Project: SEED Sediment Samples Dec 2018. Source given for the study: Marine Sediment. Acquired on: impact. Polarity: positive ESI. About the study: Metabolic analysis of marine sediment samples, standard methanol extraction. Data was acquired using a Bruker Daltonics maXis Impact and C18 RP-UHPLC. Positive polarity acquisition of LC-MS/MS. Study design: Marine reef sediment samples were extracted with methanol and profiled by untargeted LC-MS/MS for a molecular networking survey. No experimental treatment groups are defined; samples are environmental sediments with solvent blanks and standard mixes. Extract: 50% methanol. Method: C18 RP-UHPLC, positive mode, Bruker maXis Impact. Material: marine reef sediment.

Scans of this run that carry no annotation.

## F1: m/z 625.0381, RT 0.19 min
strong (>30%): 622.0290
medium (5-30%): 540.0059 623.0321
weak (<5%): 393.9716 455.9878 475.9941 477.9907 558.0175

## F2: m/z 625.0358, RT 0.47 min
strong (>30%): 622.0291
medium (5-30%): 540.0061 623.0327
weak (<5%): 393.9710 455.9883 475.9939 477.9896 558.0162

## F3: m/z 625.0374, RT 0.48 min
strong (>30%): 622.0284
medium (5-30%): 540.0057 623.0316
weak (<5%): 393.9712 455.9875 475.9945 477.9885 558.0173

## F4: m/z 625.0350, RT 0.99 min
strong (>30%): 622.0290
medium (5-30%): 540.0059 623.0319
weak (<5%): 393.9706 455.9875 475.9940 477.9902 558.0173

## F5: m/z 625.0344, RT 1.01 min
strong (>30%): 622.0288
medium (5-30%): 540.0059 623.0323
weak (<5%): 393.9715 455.9869 475.9938 477.9901 558.0152

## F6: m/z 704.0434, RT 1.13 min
strong (>30%): 644.0104
medium (5-30%): 602.0366 645.0132
weak (<5%): 685.9766

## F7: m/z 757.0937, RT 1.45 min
strong (>30%): 644.0092
medium (5-30%): 136.0734 645.0148
weak (<5%): 646.0112

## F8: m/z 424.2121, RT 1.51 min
strong (>30%): 198.0435 216.0543
medium (5-30%): 199.0461 217.0579 234.0648 311.1278 312.1316
weak (<5%): 84.9598 152.0373 170.0474 200.0469 265.1208 283.1337 329.1375

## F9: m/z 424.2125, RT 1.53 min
strong (>30%): 198.0438 216.0542
medium (5-30%): 170.0501 199.0472 217.0577 234.0648 265.1209 283.1308 311.1276 329.1393
weak (<5%): 152.0391 235.0661 301.1437 312.1339

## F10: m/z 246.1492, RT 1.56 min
strong (>30%): 136.0728 151.0751
medium (5-30%): 96.0813 133.0645 142.0706 152.0378 160.0798 170.0476 188.0594
weak (<5%): 114.0906 154.0843 190.1100 199.1127 206.0682

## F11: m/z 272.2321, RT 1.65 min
strong (>30%): 227.1750
medium (5-30%): 96.0814 114.0901 209.1640 228.1768
weak (<5%): 97.0614 113.1095 115.0970

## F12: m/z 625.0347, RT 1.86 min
strong (>30%): 622.0287
medium (5-30%): 540.0059 623.0320
weak (<5%): 393.9705 455.9861 475.9936 477.9896 558.0173

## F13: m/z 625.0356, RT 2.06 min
strong (>30%): 622.0288
medium (5-30%): 540.0057 623.0318
weak (<5%): 393.9701 455.9873 475.9949 477.9901 558.0168

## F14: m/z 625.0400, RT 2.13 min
strong (>30%): 622.0284
medium (5-30%): 540.0063 623.0323
weak (<5%): 393.9712 455.9867 475.9953 477.9897 558.0154

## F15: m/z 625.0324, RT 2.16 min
strong (>30%): 622.0291
medium (5-30%): 540.0059 623.0322
weak (<5%): 393.9704 455.9881 475.9939 477.9903 558.0180

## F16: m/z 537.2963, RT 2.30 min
strong (>30%): 311.1280 329.1394
medium (5-30%): 249.1577 265.1231 283.1330 301.1399 312.1315 330.1384 491.2913
weak (<5%): 302.1433 313.1377 492.2947

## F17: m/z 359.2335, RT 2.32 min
strong (>30%): 249.1569
medium (5-30%): 202.1047 209.1600 246.1510 250.1616 265.1186 283.1373 284.1356 301.1456 311.1272

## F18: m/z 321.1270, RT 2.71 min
strong (>30%): 261.1317 319.1354
medium (5-30%): 189.0401 233.0701 262.1355

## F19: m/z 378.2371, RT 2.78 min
strong (>30%): 378.2363
medium (5-30%): 360.2294

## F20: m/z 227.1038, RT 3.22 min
strong (>30%): 100.9909 139.0515 145.0169 161.0634 163.0273 183.0761 189.0430 207.0535
medium (5-30%): 119.0004 126.0435 143.0033 148.0545 181.0386 227.1013

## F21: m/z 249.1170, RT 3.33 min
strong (>30%): 100.9910 145.0170 161.0631 163.0280 189.0434 205.0891 207.0542 233.0690
medium (5-30%): 119.0007 139.0517 183.0767 227.1038 234.0739 249.1186

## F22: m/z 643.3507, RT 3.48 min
strong (>30%): 643.3511
medium (5-30%): 475.3259 491.2926 492.2926 527.2714 565.2138 602.0249
weak (<5%): 246.1510 529.2668 575.2557 603.0230

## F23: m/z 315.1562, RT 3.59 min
strong (>30%): 161.0646 189.0431 207.0535 233.0702 251.0819 315.1568
medium (5-30%): 139.0507 145.0172 163.0286 183.0781 196.0868 218.0983 277.0978 293.1449

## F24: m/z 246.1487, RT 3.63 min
strong (>30%): 228.1381 237.1435 246.1484
medium (5-30%): 165.0330 166.0171 174.1036 183.1087 192.1186 201.1289 210.1301 215.1337 219.1325 224.1415
weak (<5%): 184.0270

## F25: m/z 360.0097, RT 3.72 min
strong (>30%): 89.0587 133.0848 177.1108 189.0428 196.0848 218.0983 233.0699 251.0768 277.0957 337.1692
medium (5-30%): 144.0782 207.0556 240.1143 337.6715

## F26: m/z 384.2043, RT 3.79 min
strong (>30%): 384.2050
medium (5-30%): 89.0605 133.0859 189.0428 199.0940 233.0764 277.0953 381.6955
weak (<5%): 177.1129 234.0771

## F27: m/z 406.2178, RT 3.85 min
strong (>30%): 406.2177
medium (5-30%): 89.0582 133.0846 177.1104 233.0676 277.0930 403.2064 403.7099
weak (<5%): 84.9610 161.0633 196.0823 205.0853 251.0849 404.2087

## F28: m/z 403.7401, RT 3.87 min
strong (>30%): 89.0588 144.0753 177.1159 233.0741

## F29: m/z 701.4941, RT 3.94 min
strong (>30%): 701.4954
medium (5-30%): 644.0099

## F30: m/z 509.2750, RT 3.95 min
strong (>30%): 509.2743
medium (5-30%): 305.1578 506.2655 506.7700
weak (<5%): 133.0833

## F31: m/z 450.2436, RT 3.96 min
strong (>30%): 450.2441
medium (5-30%): 133.0842 189.0421 277.0974 447.2328 447.7454
weak (<5%): 89.0622

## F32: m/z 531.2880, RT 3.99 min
strong (>30%): 531.2896
medium (5-30%): 261.1323 493.2680 528.2774 528.7801
weak (<5%): 187.0935 337.0712 349.1876 437.2353 481.2608

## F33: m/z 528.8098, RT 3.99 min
strong (>30%): 89.0601 187.0963
medium (5-30%): 437.2381 481.2482 506.2873

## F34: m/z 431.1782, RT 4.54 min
strong (>30%): 431.1778
medium (5-30%): 124.9372 185.1142 287.0626
weak (<5%): 142.9474 288.0652 425.1595 429.1554

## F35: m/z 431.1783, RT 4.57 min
strong (>30%): 431.1788
medium (5-30%): 124.9374 287.0625
weak (<5%): 109.1046 142.9515 185.1145 186.1171 288.0663 303.0505 415.2298 425.1614 429.1583

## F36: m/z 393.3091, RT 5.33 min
strong (>30%): 266.2460 375.3002 393.3084
medium (5-30%): 109.0984 147.1125 161.1337 162.1346 231.2083 249.2203 267.2495 357.2953 358.2927 376.3020
weak (<5%): 179.1406

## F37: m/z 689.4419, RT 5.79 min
strong (>30%): 689.4445
weak (<5%): 687.4167

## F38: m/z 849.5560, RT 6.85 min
strong (>30%): 849.5565

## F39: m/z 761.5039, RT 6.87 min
strong (>30%): 761.5027
weak (<5%): 81.0699 421.2309 759.4813

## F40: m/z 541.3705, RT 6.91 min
strong (>30%): 541.3716
medium (5-30%): 80.9469 281.1713
weak (<5%): 282.1722

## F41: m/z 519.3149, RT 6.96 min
strong (>30%): 227.2002 519.3143
medium (5-30%): 228.2052
weak (<5%): 95.0848 133.0803 517.3685

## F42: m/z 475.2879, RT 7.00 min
strong (>30%): 227.2022 475.2854
medium (5-30%): 89.0592 228.2015 472.7782
weak (<5%): 133.0839

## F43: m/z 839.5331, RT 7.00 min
strong (>30%): 839.5341
weak (<5%): 227.2003 228.2035

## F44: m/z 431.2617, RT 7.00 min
strong (>30%): 227.1985 228.2053 431.2603
medium (5-30%): 89.0609 152.0605 161.0636 174.0708 189.0441 196.0896 233.0697 277.1013 428.2560 428.7530 429.3167

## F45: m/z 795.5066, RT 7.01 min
strong (>30%): 795.5075
weak (<5%): 227.1998 228.2020

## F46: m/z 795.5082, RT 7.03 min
strong (>30%): 795.5075
weak (<5%): 227.1997 228.2020 497.2304 619.4011 663.4247 664.4324

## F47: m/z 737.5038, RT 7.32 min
strong (>30%): 737.5012
weak (<5%): 735.4407

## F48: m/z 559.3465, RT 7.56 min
strong (>30%): 559.3453
weak (<5%): 359.1583

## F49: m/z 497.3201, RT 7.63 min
strong (>30%): 497.3187
medium (5-30%): 103.0745
weak (<5%): 151.0842

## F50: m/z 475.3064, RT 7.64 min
strong (>30%): 475.3060
medium (5-30%): 472.2953 473.3091
weak (<5%): 333.1851

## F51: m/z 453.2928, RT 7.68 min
strong (>30%): 453.2911
medium (5-30%): 377.2144
weak (<5%): 450.2825

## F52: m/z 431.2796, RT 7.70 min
strong (>30%): 431.2787
medium (5-30%): 80.9455 333.1888

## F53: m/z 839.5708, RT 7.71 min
strong (>30%): 839.5699
weak (<5%): 837.6101

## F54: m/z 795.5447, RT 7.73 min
strong (>30%): 795.5441

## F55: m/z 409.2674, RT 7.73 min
strong (>30%): 149.0266 373.2358 409.2652

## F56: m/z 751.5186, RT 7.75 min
strong (>30%): 751.5178
weak (<5%): 751.6353

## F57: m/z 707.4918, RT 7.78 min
strong (>30%): 707.4920

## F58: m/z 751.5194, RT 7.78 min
strong (>30%): 751.5167
weak (<5%): 343.2186

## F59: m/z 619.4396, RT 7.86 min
strong (>30%): 540.0062 619.4396
medium (5-30%): 393.9701 413.9774 455.9869 475.9943 477.9904 558.0169
weak (<5%): 289.9438 331.9533 351.9593 415.9731 457.9824 541.0121

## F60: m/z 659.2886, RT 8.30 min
strong (>30%): 659.2880
weak (<5%): 164.9242
